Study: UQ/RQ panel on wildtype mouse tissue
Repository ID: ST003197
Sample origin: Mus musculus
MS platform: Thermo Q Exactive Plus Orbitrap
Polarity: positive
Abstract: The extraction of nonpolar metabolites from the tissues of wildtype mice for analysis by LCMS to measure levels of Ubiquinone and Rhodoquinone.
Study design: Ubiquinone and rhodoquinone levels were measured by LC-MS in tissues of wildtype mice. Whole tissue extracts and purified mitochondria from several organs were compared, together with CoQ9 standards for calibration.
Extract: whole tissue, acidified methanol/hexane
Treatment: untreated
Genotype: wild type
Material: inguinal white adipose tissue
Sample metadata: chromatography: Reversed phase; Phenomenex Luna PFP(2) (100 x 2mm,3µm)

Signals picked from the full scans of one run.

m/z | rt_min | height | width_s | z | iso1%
628.5 | 9.27 | 2.2e4 | 3 | - | -
610.7 | 9.27 | 1.8e4 | 1 | - | -
797.6 | 9.27 | 1.5e4 | 8 | - | -
659.5 | 9.27 | 1.4e4 | 1 | - | -
848.6 | 9.27 | 9.6e3 | 5 | - | -
843.7 | 9.27 | 1.3e4 | 1 | - | -
970.7 | 9.27 | 9.7e3 | 8 | - | -
696.6 | 9.27 | 1.9e4 | 2 | 1 | 40
661.5 | 9.27 | 1.2e4 | 3 | - | -
758.6 | 9.27 | 1.1e4 | 1 | - | -
877.7 | 9.28 | 1.4e4 | 4 | 1 | 76
817.5 | 9.28 | 1.2e4 | 5 | - | -
697.6 | 9.28 | 1.1e4 | 1 | - | -
744.6 | 9.28 | 1.0e4 | 1 | - | -
943.7 | 9.28 | 2.1e4 | 3 | - | -
684.4 | 9.28 | 8.8e3 | 3 | - | -
844.7 | 9.28 | 1.0e4 | 4 | - | -
610.6 | 9.29 | 3.0e4 | 2 | 1 | 34
613.6 | 9.29 | 3.0e4 | 1 | - | -
632.6 | 9.29 | 2.1e4 | 1 | - | -
657.5 | 9.29 | 1.9e4 | 2 | - | -
757.6 | 9.29 | 1.8e4 | 7 | - | -
888.7 | 9.29 | 1.6e4 | 6 | - | -
653.5 | 9.29 | 9.5e3 | 4 | - | -
725.5 | 9.29 | 9.3e3 | 2 | - | -
659.5 | 9.29 | 1.3e4 | 2 | - | -
787.6 | 9.29 | 2.3e4 | 25 | - | -
610.6 | 9.29 | 2.3e4 | 1 | 1 | 45
696.6 | 9.29 | 2.0e4 | 1 | 1 | 52
688.5 | 9.29 | 1.9e4 | 20 | - | -
877.7 | 9.29 | 1.3e4 | 1 | - | -
900.7 | 9.29 | 1.1e4 | 2 | - | -
844.7 | 9.29 | 1.0e4 | 3 | - | -
977.7 | 9.29 | 9.2e3 | 2 | - | -
763.6 | 9.29 | 9.0e3 | 4 | - | -
628.5 | 9.29 | 2.1e4 | 2 | - | -
774.6 | 9.30 | 1.4e4 | 2 | - | -
843.7 | 9.30 | 1.3e4 | 1 | - | -
633.6 | 9.30 | 1.1e4 | 2 | - | -
815.6 | 9.30 | 1.4e4 | 5 | - | -
